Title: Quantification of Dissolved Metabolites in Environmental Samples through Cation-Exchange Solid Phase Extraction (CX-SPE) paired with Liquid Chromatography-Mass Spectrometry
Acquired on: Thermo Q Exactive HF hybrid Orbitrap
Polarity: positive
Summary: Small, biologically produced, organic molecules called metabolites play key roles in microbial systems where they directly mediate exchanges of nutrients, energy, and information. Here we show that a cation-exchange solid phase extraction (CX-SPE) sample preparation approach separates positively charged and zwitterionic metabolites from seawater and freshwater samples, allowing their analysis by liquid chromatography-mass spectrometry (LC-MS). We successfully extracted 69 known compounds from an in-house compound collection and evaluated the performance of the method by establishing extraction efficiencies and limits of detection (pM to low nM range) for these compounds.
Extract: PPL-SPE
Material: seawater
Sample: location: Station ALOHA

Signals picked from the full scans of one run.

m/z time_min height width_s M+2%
105.045 7.71 1.1e5 24 -
154.098 7.71 1.1e5 5 -
102.067 7.71 1.1e5 4 -
129.102 7.71 1.1e5 4 -
137.082 7.71 9.8e4 7 -
151.098 7.71 9.0e4 4 -
123.067 7.71 7.4e4 11 -
164.093 7.71 5.9e4 11 -
139.098 7.71 5.5e4 4 -
116.082 7.71 5.0e4 7 -
256.059 7.71 4.6e4 84 -
179.093 7.71 4.5e4 5 -
117.103 7.71 4.3e4 4 -
152.118 7.71 3.7e4 10 -
140.118 7.71 3.6e4 16 -
180.113 7.71 3.1e4 8 -
137.071 7.71 3.0e4 15 -
252.123 7.71 2.7e4 61 -
120.056 7.71 2.5e4 10 -
615.262 7.73 5.9e4 96 -
298.176 7.73 2.0e4 14 -
289.140 7.73 1.9e4 11 -
339.621 7.74 1.1e5 71 -
475.143 7.74 2.6e4 22 -
107.071 7.74 2.5e4 40 -
78.956 7.74 2.4e4 15 -
392.671 7.74 2.4e4 8 -
135.044 7.74 2.4e4 14 -
155.082 7.74 2.0e4 13 -
136.076 7.74 2.0e4 18 -
243.149 7.74 1.8e4 9 -
124.100 7.76 7.9e4 17 -
170.118 7.76 2.5e4 9 -
292.154 7.76 2.4e4 19 -
142.123 7.76 2.0e4 19 -
461.139 7.78 6.0e4 65 -
237.087 7.78 6.0e4 22 -
261.121 7.78 3.6e4 198 -
226.211 7.78 2.8e4 26 -
262.144 7.78 2.4e4 7 -
115.123 7.78 2.1e4 10 -
313.142 7.78 2.0e4 10 -
411.261 7.78 1.9e4 15 -
255.134 7.78 1.9e4 9 -
268.176 7.79 1.1e5 17 -
447.159 7.79 7.9e4 55 -
503.124 7.79 7.4e4 65 -
252.049 7.79 6.4e4 66 -
232.062 7.79 2.6e4 16 -
317.171 7.79 2.5e4 4 -
453.190 7.79 2.0e4 20 -
288.144 7.79 1.9e4 7 -
100.040 7.79 1.8e4 10 -
173.092 7.79 1.7e4 8 -
266.174 7.81 3.4e4 21 -
97.065 7.81 2.2e4 16 -
140.959 7.81 1.9e4 12 -
198.076 7.81 1.9e4 12 -
234.185 7.81 1.9e4 20 -
156.102 7.82 1.8e4 10 -
126.078 7.84 3.6e4 16 -
198.149 7.84 2.5e4 22 -
579.688 7.84 2.0e4 10 -
182.081 7.86 3.2e4 249 -
78.956 7.86 2.5e4 10 -
264.123 7.86 2.2e4 23 -
105.070 7.86 1.8e4 11 -
449.338 7.89 3.6e4 64 -
298.165 7.89 2.2e4 18 -
240.123 7.89 2.1e4 8 -
84.081 7.89 1.9e4 21 -
152.071 7.89 1.8e4 5 -
155.054 7.90 5.0e4 12 -
122.060 7.90 2.3e4 13 -
179.118 7.90 1.9e4 5 -
406.057 7.90 1.9e4 16 -
349.994 7.90 1.8e4 7 -
395.216 7.92 4.8e4 10 -
218.936 7.92 1.8e4 13 -
90.055 7.93 2.1e4 10 -
373.234 7.95 1.5e5 9 -
524.216 7.95 4.6e4 87 -
158.118 7.95 2.5e4 35 -
224.100 7.95 2.3e4 30 -
128.071 7.95 2.1e4 11 -
223.108 7.95 1.8e4 19 -
506.205 7.95 1.8e4 5 -
132.056 7.95 1.8e4 7 -
131.126 7.95 1.8e4 9 -
372.961 7.95 1.7e4 10 -
155.087 7.97 3.1e4 78 -
237.076 7.97 2.7e4 17 -
82.946 7.97 1.9e4 12 -
284.150 7.97 1.9e4 15 -
229.199 7.98 2.4e4 53 -
590.064 7.98 2.3e4 9 -
148.097 7.98 2.1e4 37 -
195.113 7.98 2.1e4 28 -
315.301 8.00 2.7e4 14 -
275.103 8.00 2.0e4 7 -
305.085 8.00 2.0e4 10 -
295.129 8.00 1.9e4 11 -
213.094 8.01 1.4e5 6 -
251.055 8.01 5.2e4 74 -
240.160 8.01 4.4e4 16 -
121.040 8.01 3.9e4 39 -
120.081 8.01 1.8e4 7 -
184.108 8.03 1.9e5 5 -
141.102 8.03 1.9e5 7 -
177.114 8.03 1.9e5 6 -
195.123 8.03 1.8e5 4 -
108.056 8.03 1.8e5 4 -
144.077 8.03 1.7e5 4 -
71.061 8.03 1.6e5 4 -
143.082 8.03 1.6e5 4 -
153.077 8.03 1.5e5 4 -
134.071 8.03 1.5e5 4 -
180.113 8.03 1.5e5 7 -
176.093 8.03 1.5e5 4 -
216.124 8.03 1.3e5 5 -
189.114 8.03 1.3e5 5 -
204.124 8.03 1.3e5 3 -
232.119 8.03 1.2e5 4 -
195.088 8.03 1.1e5 5 -
182.093 8.03 1.1e5 8 -
141.066 8.03 1.0e5 6 -
141.113 8.03 9.9e4 5 -
162.103 8.03 8.8e4 5 -
153.102 8.03 8.0e4 4 -
121.076 8.03 7.9e4 4 -
243.135 8.03 7.3e4 4 -
169.097 8.03 7.1e4 6 -
227.175 8.03 6.8e4 4 -
244.119 8.03 6.7e4 3 -
241.119 8.03 6.5e4 8 -
135.067 8.03 6.2e4 4 -
194.129 8.03 5.6e4 6 -
130.061 8.03 4.8e4 4 -
245.150 8.03 4.6e4 5 -
258.134 8.03 4.3e4 17 -
240.124 8.03 3.9e4 6 -
289.140 8.03 3.7e4 9 -
297.160 8.03 3.3e4 41 -
153.066 8.03 3.2e4 14 -
196.133 8.05 4.3e4 16 -
141.034 8.06 3.4e4 16 -
269.035 8.06 1.9e4 4 -
98.097 8.06 1.8e4 15 -
109.102 8.06 1.7e4 20 -
137.046 8.08 3.5e4 23 -
497.119 8.08 2.6e4 15 -
113.060 8.08 2.1e4 18 -
344.133 8.08 2.1e4 5 -
309.145 8.08 1.8e4 12 -
496.119 8.09 2.6e4 4 -
193.002 8.09 2.3e4 24 -
209.129 8.09 2.0e4 5 -
243.150 8.09 1.8e4 7 -
317.182 8.09 1.7e4 7 -
549.071 8.11 7.9e4 12 -
548.073 8.11 3.0e4 7 -
140.057 8.11 2.6e4 13 -
235.108 8.11 2.2e4 22 -
312.041 8.11 1.9e4 8 -
182.118 8.12 2.1e4 11 -
298.176 8.12 2.1e4 21 -
168.066 8.12 1.8e4 15 -
149.060 8.12 1.8e4 9 -
288.144 8.14 2.3e4 23 -
117.066 8.15 1.6e5 4 -
149.082 8.15 1.5e5 4 -
138.103 8.15 1.4e5 4 -
168.113 8.15 1.4e5 4 -
142.098 8.15 1.3e5 4 -
181.109 8.15 1.3e5 7 -
99.092 8.15 1.2e5 4 -
145.097 8.15 1.2e5 4 -
131.082 8.15 1.2e5 5 -
175.098 8.15 1.1e5 5 -
139.098 8.15 1.1e5 5 -
167.093 8.15 1.0e5 5 -
117.103 8.15 1.0e5 8 -
114.067 8.15 9.7e4 4 -
202.108 8.15 9.7e4 4 -
207.124 8.15 9.1e4 4 -
216.124 8.15 7.4e4 6 -
168.077 8.15 5.3e4 5 -
141.066 8.15 5.1e4 3 -
217.107 8.15 3.2e4 11 -
381.110 8.15 3.0e4 20 -
278.139 8.15 2.7e4 15 -
289.176 8.15 2.5e4 16 -
128.071 8.15 2.2e4 42 -
317.171 8.15 2.1e4 15 -
213.094 8.17 1.5e5 7 -
105.045 8.17 1.1e5 7 -
354.051 8.17 2.8e4 10 -
388.196 8.17 2.3e4 25 -
287.110 8.17 2.2e4 10 -
330.155 8.17 2.1e4 52 -
150.113 8.17 1.9e4 5 -
208.170 8.17 1.8e4 14 -
126.078 8.19 4.3e4 22 -
205.090 8.19 3.1e4 17 -
292.154 8.19 2.2e4 13 -
475.297 8.19 2.1e4 7 -
224.128 8.19 2.1e4 26 -
97.065 8.19 2.1e4 13 -
211.071 8.19 1.9e4 11 -
112.062 8.20 9.8e4 11 -
96.056 8.20 8.4e4 10 -
120.081 8.20 2.7e4 13 -
326.160 8.20 2.3e4 33 -
126.086 8.20 2.3e4 33 -
108.045 8.20 2.2e4 8 -
240.142 8.20 1.9e4 7 -
128.144 8.22 1.5e5 33 -
105.045 8.22 1.1e5 7 -
164.107 8.22 2.0e4 14 -
579.277 8.22 2.0e4 7 -
453.190 8.22 2.0e4 6 -
336.147 8.22 1.8e4 11 -
225.087 8.22 1.7e4 6 -
295.129 8.22 1.7e4 9 -
98.985 8.23 3.2e4 43 -
138.055 8.25 1.3e5 16 -
290.072 8.25 4.4e4 26 -
68.050 8.25 2.2e4 32 -
124.039 8.25 2.0e4 11 -
410.374 8.26 2.0e4 10 -
414.176 8.26 1.8e4 9 -
152.071 8.28 2.1e4 32 -
91.042 8.28 2.1e4 49 -
183.102 8.28 2.0e4 16 -
105.070 8.28 1.7e4 15 -
312.888 8.29 2.0e4 9 -
114.987 8.31 6.1e4 12 -
116.985 8.31 6.0e4 14 -
198.037 8.31 4.3e4 25 -
208.097 8.31 2.4e4 39 -
423.027 8.31 2.2e4 10 -
317.843 8.31 2.2e4 11 -
370.186 8.31 2.1e4 27 -
312.041 8.31 1.8e4 10 -
394.189 8.31 1.8e4 9 -
200.035 8.33 4.6e4 17 -
126.077 8.33 3.3e4 7 -
165.924 8.33 2.4e4 22 -
198.076 8.33 2.0e4 9 -
427.023 8.33 2.0e4 10 -
227.420 8.33 2.0e4 11 -
200.041 8.34 1.2e5 23 -
240.123 8.34 2.3e4 7 -
428.191 8.34 2.1e4 6 -
142.869 8.34 2.1e4 26 -
140.871 8.34 1.9e4 13 -
243.105 8.36 5.4e4 16 -
136.022 8.36 5.0e4 24 -
109.102 8.36 2.9e4 17 -
167.922 8.36 2.8e4 25 -
224.100 8.36 2.5e4 7 -
238.108 8.36 2.4e4 43 -
315.846 8.36 2.1e4 8 -
185.129 8.36 1.9e4 10 -
86.097 8.36 1.8e4 10 -
198.149 8.37 4.1e4 17 -
425.025 8.37 3.8e4 16 -
229.122 8.37 2.8e4 4 -
441.889 8.37 2.7e4 32 -
108.045 8.37 2.2e4 7 -
136.994 8.37 2.1e4 20 -
235.165 8.37 1.7e4 15 -
118.117 8.39 4.5e4 27 -
238.144 8.39 2.0e4 17 -
170.100 8.39 1.8e4 16 -
67.030 8.40 2.1e4 4 -
286.165 8.40 2.0e4 8 -
337.983 8.42 1.5e5 35 -
118.111 8.42 2.6e4 16 -
237.087 8.42 2.3e4 16 -
469.705 8.42 2.3e4 10 -
422.203 8.42 2.3e4 18 -
400.197 8.42 2.2e4 14 -
318.300 8.42 2.1e4 9 -
279.159 8.42 2.1e4 23 -
98.097 8.42 1.7e4 9 -
105.045 8.45 1.2e5 10 -
149.082 8.46 1.9e5 4 -
168.113 8.46 1.9e5 6 -
115.087 8.46 1.8e5 4 -
148.087 8.46 1.8e5 4 -
175.098 8.46 1.8e5 4 -
127.087 8.46 1.7e5 4 -
99.092 8.46 1.7e5 4 -
126.066 8.46 1.6e5 4 -
139.098 8.46 1.6e5 6 -
178.109 8.46 1.5e5 3 -
103.087 8.46 1.4e5 4 -
167.093 8.46 1.3e5 4 -
152.082 8.46 1.3e5 4 -
142.098 8.46 1.3e5 5 -
236.149 8.46 1.3e5 47 -
128.082 8.46 1.2e5 7 -
139.087 8.46 1.2e5 4 -
114.067 8.46 1.1e5 4 -
117.103 8.46 1.1e5 6 -
134.071 8.46 1.1e5 5 -
145.097 8.46 1.1e5 4 -
189.114 8.46 1.0e5 4 -
108.056 8.46 1.0e5 4 -
123.056 8.46 9.5e4 4 -
138.066 8.46 9.3e4 4 -
100.087 8.46 9.1e4 7 -
141.102 8.46 8.3e4 6 -
232.119 8.46 8.3e4 5 -
117.066 8.46 8.2e4 4 -
162.103 8.46 8.1e4 8 -
131.082 8.46 7.7e4 4 -
336.326 8.46 7.5e4 4 -
176.093 8.46 7.3e4 7 -
229.119 8.46 6.8e4 4 -
244.119 8.46 6.7e4 4 -
143.118 8.46 6.4e4 7 -
141.066 8.46 6.4e4 4 -
121.076 8.46 6.3e4 6 -
100.051 8.46 6.1e4 6 -
241.119 8.46 5.8e4 6 -
137.107 8.46 5.8e4 4 -
153.102 8.46 5.7e4 5 -
255.134 8.46 4.7e4 12 -
381.110 8.46 4.3e4 18 -
410.374 8.46 3.9e4 20 -
182.015 8.46 3.8e4 11 -
312.144 8.46 3.2e4 21 -
313.143 8.46 3.0e4 20 -
167.082 8.46 2.7e4 19 -
253.119 8.46 2.7e4 18 -
289.176 8.46 2.6e4 34 -
195.113 8.46 2.6e4 25 -
309.145 8.46 2.5e4 14 -
198.186 8.46 2.4e4 50 -
133.064 8.48 3.6e4 63 -
140.986 8.48 2.5e4 88 -
185.092 8.48 2.3e4 16 -
225.087 8.48 2.3e4 14 -
318.155 8.48 2.2e4 15 -
406.057 8.48 2.1e4 20 -
680.481 8.48 1.9e4 9 -
89.060 8.48 1.7e4 18 -
88.113 8.50 1.7e5 32 -
105.045 8.50 1.1e5 11 -
328.160 8.50 7.5e4 10 -
439.891 8.50 5.7e4 32 -
132.056 8.50 1.8e4 21 -
170.118 8.51 3.9e4 24 -
289.089 8.51 3.0e4 16 -
268.155 8.51 2.3e4 32 -
298.176 8.51 2.3e4 16 -
312.041 8.51 1.8e4 5 -
335.985 8.53 1.3e5 35 -
284.134 8.53 5.4e4 17 -
437.893 8.53 3.1e4 32 -
256.155 8.53 2.8e4 32 -
354.051 8.53 2.4e4 21 -
288.144 8.53 2.4e4 7 -
269.035 8.53 2.3e4 16 -
135.044 8.53 2.2e4 60 -
532.721 8.53 1.9e4 7 -
547.073 8.54 7.0e4 15 -
543.798 8.54 2.3e4 6 -
108.081 8.54 2.0e4 30 -
412.196 8.54 2.0e4 7 -
414.175 8.54 1.9e4 7 -
374.181 8.54 1.8e4 11 -
224.149 8.56 1.2e5 20 -
650.980 8.56 4.2e4 14 -
91.095 8.56 2.8e4 298 -
317.171 8.56 2.4e4 44 -
391.574 8.56 2.2e4 7 -
284.149 8.56 1.9e4 8 -
438.178 8.56 1.8e4 5 -
384.165 8.56 1.8e4 10 -
149.060 8.56 1.7e4 11 -
119.090 8.57 2.9e4 86 -
496.119 8.57 2.6e4 8 -
579.277 8.57 2.4e4 38 -
142.123 8.57 2.2e4 68 -
648.981 8.57 1.7e4 6 -
548.074 8.59 4.6e4 12 -
385.197 8.59 3.5e4 92 -
302.305 8.59 3.1e4 92 -
261.121 8.59 3.0e4 36 -
196.097 8.59 2.2e4 16 -
126.137 8.60 9.3e4 13 -
120.066 8.60 7.4e4 152 -
353.936 8.60 7.0e4 35 -
80.132 8.60 4.6e4 13 -
420.121 8.60 4.5e4 28 -
137.107 8.60 2.2e4 36 -
590.064 8.60 1.9e4 7 -
